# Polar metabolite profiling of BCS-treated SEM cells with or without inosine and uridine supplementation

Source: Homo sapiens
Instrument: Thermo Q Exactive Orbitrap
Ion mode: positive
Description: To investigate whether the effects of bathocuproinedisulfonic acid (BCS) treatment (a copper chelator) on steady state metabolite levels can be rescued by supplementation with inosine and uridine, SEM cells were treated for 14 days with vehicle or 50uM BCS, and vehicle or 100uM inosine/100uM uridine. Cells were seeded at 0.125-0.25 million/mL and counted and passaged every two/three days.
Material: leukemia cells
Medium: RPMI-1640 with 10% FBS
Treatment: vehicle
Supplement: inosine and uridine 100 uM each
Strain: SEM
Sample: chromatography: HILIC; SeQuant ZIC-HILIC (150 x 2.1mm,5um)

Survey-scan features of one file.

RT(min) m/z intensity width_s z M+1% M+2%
5.32 153.091 7.0e4 8 - - -
5.32 142.086 6.6e4 17 - - -
5.32 336.310 6.0e4 21 - - -
5.32 138.091 5.5e4 7 - - -
5.34 516.038 6.5e5 41 - - -
5.34 203.176 9.2e4 16 - - -
5.34 353.324 8.7e4 43 - - -
5.34 602.001 8.6e4 19 - - -
5.34 200.184 8.4e4 12 - - -
5.34 217.071 8.3e4 27 - - -
5.34 518.034 6.3e4 12 - - -
5.36 237.196 3.4e5 51 - - -
5.36 577.414 1.1e5 75 - - -
5.36 120.061 9.6e4 38 - - -
5.36 235.081 7.4e4 49 - - -
5.38 129.102 3.6e5 36 - - -
5.38 157.170 2.0e5 31 - - -
5.38 420.968 9.6e4 22 - - -
5.38 448.233 8.9e4 45 - - -
5.38 254.084 8.4e4 24 - - -
5.38 280.100 8.4e4 28 - - -
5.38 93.021 6.1e4 20 - - -
5.38 227.128 5.7e4 22 - - -
5.40 432.280 6.6e4 21 - - -
5.40 326.253 6.5e4 53 - - -
5.42 159.076 2.0e5 27 - - -
5.42 425.287 1.7e5 71 - - -
5.42 160.060 9.6e4 46 - - -
5.42 194.085 7.8e4 45 - - -
5.42 250.109 7.5e4 8 - - -
5.42 745.556 7.3e4 12 - - -
5.44 306.099 5.2e5 16 - - -
5.44 438.220 5.8e4 8 - - -
5.44 354.248 5.1e4 10 - - -
5.46 372.178 1.8e5 15 - - -
5.46 288.088 1.3e5 15 - - -
5.46 120.062 9.4e4 13 - - -
5.46 120.044 5.9e4 19 - - -
5.46 459.988 5.6e4 7 - - -
5.48 72.044 3.4e5 43 - - -
5.48 305.102 1.4e5 16 - - -
5.48 517.041 1.2e5 43 - - -
5.48 144.175 1.2e5 36 - - -
5.48 229.155 7.8e4 29 - - -
5.48 362.157 6.2e4 13 - - -
5.48 204.106 5.5e4 8 - - -
5.50 141.066 2.5e5 30 - - -
5.50 548.010 2.1e5 37 - - -
5.50 390.120 7.4e4 14 - - -
5.50 413.022 6.3e4 17 - - -
5.50 154.086 5.5e4 6 - - -
5.50 171.076 5.4e4 9 - - -
5.52 84.044 5.9e5 45 - - -
5.52 144.138 1.5e5 45 - - -
5.52 424.363 9.7e4 116 - - -
5.52 489.361 7.2e4 14 - - -
5.52 237.170 6.2e4 17 - - -
5.52 460.977 5.4e4 12 - - -
5.54 158.118 1.5e5 28 - - -
5.54 138.091 8.2e4 8 - - -
5.54 370.279 7.3e4 21 - - -
5.56 138.076 4.3e5 36 - - -
5.56 368.425 9.6e4 71 - - -
5.56 102.028 9.5e4 23 - - -
5.56 350.157 7.4e4 8 - - -
5.56 418.939 7.3e4 7 - - -
5.56 217.082 7.2e4 14 - - -
5.56 319.065 6.4e4 14 - - -
5.56 129.066 6.3e4 15 - - -
5.56 300.138 6.1e4 7 - - -
5.56 203.055 5.4e4 7 - - -
5.58 320.078 2.7e5 43 - - -
5.58 382.134 8.6e4 28 - - -
5.58 173.133 6.9e4 9 - - -
5.60 298.141 2.1e5 14 - - -
5.60 370.331 8.9e4 37 - - -
5.60 103.052 7.0e4 10 - - -
5.60 206.066 6.3e4 13 - - -
5.60 174.113 6.0e4 10 - - -
5.61 143.082 5.5e5 30 - - -
5.61 120.069 9.1e4 34 - - -
5.61 773.586 5.4e4 16 - - -
5.61 225.196 5.4e4 8 - - -
5.61 256.263 5.1e4 17 - - -
5.63 179.126 3.2e5 28 - - -
5.63 130.086 1.8e5 36 - - -
5.63 155.154 1.3e5 16 - - -
5.63 202.180 1.1e5 89 - - -
5.63 85.028 9.8e4 38 - - -
5.63 319.081 7.4e4 35 - - -
5.63 380.337 7.1e4 29 - - -
5.63 718.537 6.4e4 13 - - -
5.63 242.211 6.2e4 17 - - -
5.63 180.087 5.7e4 10 - - -
5.63 336.310 5.3e4 13 - - -
5.65 119.082 2.0e5 38 - - -
5.65 338.089 9.3e4 29 - - -
5.65 102.082 8.3e4 21 - - -
5.65 302.067 7.8e4 23 - - -
5.65 438.220 5.4e4 10 - - -
5.67 90.055 3.4e5 34 - - -
5.69 152.057 2.5e5 22 - - -
5.69 191.103 6.9e4 9 - - -
5.69 183.102 6.4e4 33 - - -
5.69 292.106 6.2e4 10 - - -
5.71 342.167 7.0e5 17 1 16 28
5.71 544.033 6.8e4 15 - - -
5.71 449.337 6.7e4 13 - - -
5.71 153.091 6.0e4 19 - - -
5.71 297.061 5.8e4 15 - - -
5.71 175.043 5.8e4 12 - - -
5.73 182.190 3.3e5 21 - - -
5.73 134.118 1.2e5 20 - - -
5.73 501.002 8.1e4 27 - - -
5.73 166.071 7.2e4 39 - - -
5.73 228.123 7.1e4 27 - - -
5.73 170.081 5.4e4 9 - - -
5.75 86.060 1.1e5 110 - - -
5.75 149.100 7.5e4 20 - - -
5.75 830.456 6.8e4 19 - - -
5.75 230.066 6.6e4 5 - - -
5.77 116.066 1.7e5 6 - - -
5.77 185.165 1.6e5 20 - - -
5.77 163.133 7.7e4 9 - - -
5.77 308.279 7.0e4 8 - - -
5.77 138.091 5.9e4 10 - - -
5.77 819.929 5.9e4 10 - - -
5.77 256.227 5.4e4 15 - - -
5.77 76.088 5.1e4 13 - - -
5.79 275.073 1.3e5 37 - - -
5.79 232.043 1.1e5 26 - - -
5.81 156.102 2.5e5 27 - - -
5.81 691.995 1.1e5 35 - - -
5.81 435.219 6.6e4 15 - - -
5.83 123.097 2.4e5 28 - - -
5.83 116.037 2.3e5 5 - - -
5.83 433.039 7.3e4 10 - - -
5.83 658.509 6.9e4 9 - - -
5.83 489.361 6.1e4 9 - - -
5.85 837.916 3.2e5 25 - - -
5.85 852.887 2.2e5 19 1 31 -
5.85 428.084 1.8e5 5 - - -
5.85 71.939 1.1e5 7 - - -
5.85 249.108 9.5e4 7 - - -
5.85 211.181 9.2e4 29 - - -
5.85 274.274 7.9e4 7 - - -
5.85 415.029 7.5e4 19 - - -
5.87 241.154 3.8e5 27 - - -
5.87 466.907 2.4e5 14 - - -
5.87 173.165 2.2e5 12 - - -
5.87 342.060 6.3e4 6 - - -
5.89 206.077 1.2e5 16 - - -
5.89 846.903 1.1e5 15 - - -
5.89 428.384 1.0e5 57 - - -
5.89 456.917 5.7e4 8 - - -
5.90 457.303 3.1e5 135 - - -
5.90 496.939 1.2e5 51 - - -
5.92 440.942 2.6e5 23 - - -
5.92 90.547 2.6e5 64 - - -
5.92 630.048 1.7e5 58 - - -
5.92 830.906 1.3e5 55 - - -
5.92 181.028 8.9e4 12 - - -
5.92 123.040 8.5e4 33 - - -
5.92 854.885 7.4e4 9 - - -
5.94 165.051 6.7e5 21 1 11 16
5.94 838.911 2.2e5 21 1 41 -
5.94 132.138 2.0e5 14 - - -
5.94 459.975 1.9e5 48 - - -
5.94 242.223 1.8e5 16 - - -
5.94 418.949 1.5e5 53 - - -
5.94 544.015 1.5e5 12 - - -
5.94 124.024 1.3e5 10 - - -
5.94 286.249 9.5e4 44 - - -
5.94 205.118 9.3e4 7 - - -
5.94 146.165 8.0e4 10 - - -
5.94 90.659 7.6e4 36 - - -
5.96 116.062 1.5e5 15 - - -
5.96 518.257 8.3e4 35 - - -
5.98 261.144 6.8e5 10 - - -
5.98 367.005 5.6e5 7 - - -
5.98 189.087 4.2e5 12 - - -
5.98 188.092 2.8e5 12 - - -
5.98 347.058 2.5e5 12 - - -
5.98 128.143 2.2e5 21 - - -
5.98 284.133 2.1e5 10 - - -
5.98 171.076 2.0e5 12 - - -
5.98 122.089 1.1e5 8 - - -
5.98 187.071 1.0e5 7 - - -
5.98 168.066 9.6e4 17 - - -
5.98 290.240 8.9e4 79 - - -
6.00 116.104 6.3e5 6 - - -
6.00 233.065 6.2e5 14 - - -
6.00 303.082 5.7e5 12 - - -
6.00 182.048 4.2e5 12 - - -
6.00 116.036 3.4e5 7 - - -
6.00 387.103 3.1e5 12 - - -
6.00 190.107 3.1e5 13 - - -
6.00 187.108 3.1e5 12 - - -
6.00 273.071 3.0e5 10 - - -
6.00 217.118 2.9e5 12 - - -
